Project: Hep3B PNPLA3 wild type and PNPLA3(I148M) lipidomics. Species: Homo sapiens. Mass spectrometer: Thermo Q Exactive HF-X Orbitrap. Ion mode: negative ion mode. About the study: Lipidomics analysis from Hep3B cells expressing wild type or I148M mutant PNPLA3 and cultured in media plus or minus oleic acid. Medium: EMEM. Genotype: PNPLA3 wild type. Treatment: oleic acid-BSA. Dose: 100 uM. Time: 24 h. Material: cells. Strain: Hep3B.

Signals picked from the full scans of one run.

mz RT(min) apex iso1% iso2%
224.8031 0.71 3.7e4 - -
210.8836 0.73 9.2e4 - -
212.8814 0.73 6.4e4 - -
267.8478 0.82 3.3e5 - -
217.8651 0.82 3.3e5 - -
214.4919 0.82 1.9e5 - -
425.1607 0.82 6.8e4 - -
203.8438 0.84 3.1e5 - -
211.8305 0.84 2.3e5 - -
208.8366 0.84 1.7e5 - -
302.8265 0.84 1.2e5 - -
229.9200 0.84 1.1e5 - -
307.8973 0.84 1.1e5 - -
297.2432 0.84 6.7e4 - -
212.8489 0.84 6.0e4 - -
290.1117 0.84 5.5e4 - -
215.1377 0.84 3.9e4 - -
298.8872 0.85 5.9e4 - -
238.9313 0.87 3.7e5 - -
242.0796 0.87 2.8e5 - -
374.9065 0.87 1.9e5 - -
264.9344 0.87 1.7e5 - -
231.9918 0.87 1.4e5 - -
332.9217 0.87 1.4e5 - -
308.9160 0.87 1.3e5 - -
442.8939 0.87 1.3e5 - -
240.9285 0.87 1.2e5 - -
249.9635 0.87 9.3e4 - -
217.9760 0.87 9.2e4 - -
296.8902 0.87 8.7e4 - -
282.0360 0.87 8.4e4 - -
364.8774 0.87 7.5e4 - -
400.9093 0.87 7.2e4 - -
369.0437 0.87 6.7e4 - -
245.0429 0.87 6.0e4 - -
376.9033 0.87 5.6e4 - -
322.8929 0.87 5.5e4 - -
432.8646 0.87 4.6e4 - -
230.8996 0.87 4.2e4 - -
366.8750 0.87 4.0e4 - -
294.9531 0.87 4.0e4 - -
452.9227 0.88 1.5e5 - -
202.9284 0.88 8.8e4 - -
218.1029 0.88 7.9e4 - -
226.9655 0.88 7.6e4 - -
510.8811 0.88 7.5e4 - -
370.0885 0.88 6.4e4 - -
298.9427 0.88 4.8e4 - -
310.9309 0.90 5.8e4 - -
220.8770 0.90 4.4e4 - -
242.9432 0.91 1.8e5 - -
248.9020 0.91 1.4e5 - -
395.1498 0.91 1.4e5 - -
312.0949 0.91 4.4e4 - -
319.1183 0.91 4.3e4 - -
289.1081 0.93 1.8e5 - -
501.1920 0.93 1.1e5 29 -
588.8976 0.93 6.8e4 - -
222.8778 0.93 5.8e4 - -
394.1658 0.93 5.6e4 - -
531.2024 0.93 5.5e4 - -
607.2328 0.93 5.2e4 - -
500.2078 0.93 5.0e4 - -
317.1179 0.93 4.9e4 - -
319.0975 0.93 4.6e4 - -
335.1289 0.94 3.4e5 19 -
365.1394 0.94 2.4e5 27 -
211.0760 0.94 1.8e5 16 -
457.1657 0.94 1.7e5 21 -
257.0818 0.94 1.6e5 18 -
471.1817 0.94 1.5e5 29 -
341.0951 0.94 1.1e5 - -
364.1555 0.94 1.1e5 - -
470.1972 0.94 9.9e4 30 -
577.2231 0.94 8.7e4 - -
271.0977 0.94 7.5e4 - -
563.2077 0.94 7.5e4 - -
287.0925 0.94 7.2e4 - -
656.8854 0.94 5.8e4 - -
238.0718 0.94 5.5e4 - -
239.0921 0.94 5.3e4 - -
646.8564 0.94 4.8e4 - -
251.0956 0.94 4.0e4 - -
393.1342 0.94 4.0e4 - -
347.1288 0.94 3.9e4 - -
271.0612 0.94 3.9e4 - -
606.2498 0.94 3.8e4 - -
729.2861 0.96 3.8e5 58 15
631.1949 0.96 2.9e5 40 12
333.1131 0.96 2.9e5 27 -
447.1346 0.96 2.4e5 29 14
835.3281 0.96 2.2e5 58 15
229.0866 0.96 2.1e5 18 -
441.1710 0.96 1.5e5 25 -
211.0971 0.96 1.3e5 - -
941.3700 0.96 1.3e5 79 19
439.1552 0.96 1.3e5 30 -
737.2365 0.96 1.3e5 38 -
543.0732 0.96 1.1e5 - -
363.1238 0.96 9.1e4 21 -
547.2125 0.96 8.5e4 42 -
1047.4111 0.96 8.2e4 53 -
214.4876 0.96 7.3e4 - -
922.4804 0.96 6.9e4 70 -
262.0747 0.96 5.9e4 - -
545.1969 0.96 5.7e4 - -
219.8783 0.96 4.8e4 - -
576.2394 0.96 4.8e4 - -
216.8792 0.96 4.7e4 - -
653.2538 0.96 4.6e4 - -
1153.4510 0.96 3.9e4 - -
242.1759 0.97 2.6e5 11 -
334.1447 0.97 1.4e5 24 -
440.1866 0.97 5.7e4 - -
479.1318 0.97 4.8e4 - -
643.0958 0.97 4.0e4 - -
215.1285 0.97 3.9e4 - -
425.1402 0.97 3.8e4 - -
285.0768 0.99 3.3e5 20 -
255.0661 0.99 7.1e4 - -
241.0867 0.99 4.5e4 - -
229.1442 0.99 3.7e4 - -
329.2333 1.00 5.4e4 - -
226.0871 1.00 4.5e4 - -
449.1214 1.02 6.3e4 - -
313.0694 1.02 5.7e4 - -
213.0553 1.02 5.2e4 - -
447.1059 1.02 4.6e4 32 -
399.0695 1.02 4.0e4 - -
741.0572 1.02 4.0e4 - -
295.1549 1.04 1.2e5 22 -
271.0159 1.04 1.1e5 - -
743.1487 1.04 4.5e4 - -
221.0815 1.04 4.4e4 - -
433.0904 1.05 4.3e4 - -
505.0487 1.07 3.9e4 - -
433.1402 1.08 3.8e5 28 6
226.8008 1.08 3.9e4 - -
423.1634 1.10 1.2e5 22 -
210.8836 1.12 2.0e5 - -
212.8813 1.12 1.3e5 - -
407.1686 1.12 3.9e4 32 -
293.1758 1.13 3.7e5 - -
236.1051 1.13 8.6e4 11 -
221.1544 1.13 6.4e4 18 -
327.0873 1.13 6.2e4 25 -
224.8031 1.13 5.9e4 - -
599.3437 1.15 4.3e4 38 -
297.1529 1.16 1.9e5 18 6
239.1286 1.18 2.9e5 15 -
294.1792 1.18 7.9e4 13 -
220.1465 1.18 3.8e4 - -
308.1502 1.18 3.8e4 - -
242.0820 1.21 2.3e5 15 -
356.0752 1.21 5.5e4 24 -
236.1414 1.21 4.9e4 - -
387.2865 1.23 2.1e5 22 -
308.0751 1.27 6.7e4 - -
279.1637 1.27 5.6e4 19 -
293.1396 1.32 6.1e4 23 -
353.2004 1.34 2.3e5 19 -
433.1404 1.36 2.8e5 31 4
388.1555 1.42 1.4e5 - -
502.1485 1.42 8.2e4 35 -
280.1554 1.42 7.0e4 24 -
441.2526 1.42 5.6e4 31 -
315.2539 1.47 6.6e4 - -
325.1842 1.48 3.6e5 22 5
498.2628 1.56 6.1e4 20 -
619.2891 1.56 5.7e4 29 -
481.2573 1.60 5.9e4 23 -
353.2004 1.63 3.5e5 18 5
415.3177 1.63 6.9e4 29 -
221.1544 1.63 4.9e4 - -
421.2264 1.63 4.1e4 21 -
397.2264 1.69 2.1e5 20 -
512.2993 1.74 1.2e5 24 -
441.2526 1.74 9.6e4 27 -
391.2855 1.75 9.9e4 22 -
612.3308 1.77 5.0e4 41 -
485.2790 1.77 4.7e4 32 -
557.2886 1.77 4.4e4 37 -
339.1998 1.79 1.8e5 21 6
524.2782 1.82 2.6e5 34 6
250.1447 1.85 1.1e5 16 -
588.3309 1.87 1.0e5 36 -
478.2941 1.90 4.7e4 28 -
564.3306 1.91 7.2e4 32 6
450.2626 1.94 7.6e4 25 -
552.2733 1.94 5.9e4 38 -
476.2781 1.96 4.8e4 29 -
526.2938 2.01 4.1e4 31 -
597.3048 2.02 4.2e4 31 -
528.2734 2.05 6.5e4 27 -
378.1535 2.05 5.8e4 - -
483.2730 2.07 9.1e4 28 -
264.1606 2.08 2.2e5 19 -
526.3149 2.08 1.4e5 25 6
337.2055 2.13 1.9e5 17 3
590.3465 2.32 4.1e4 35 -
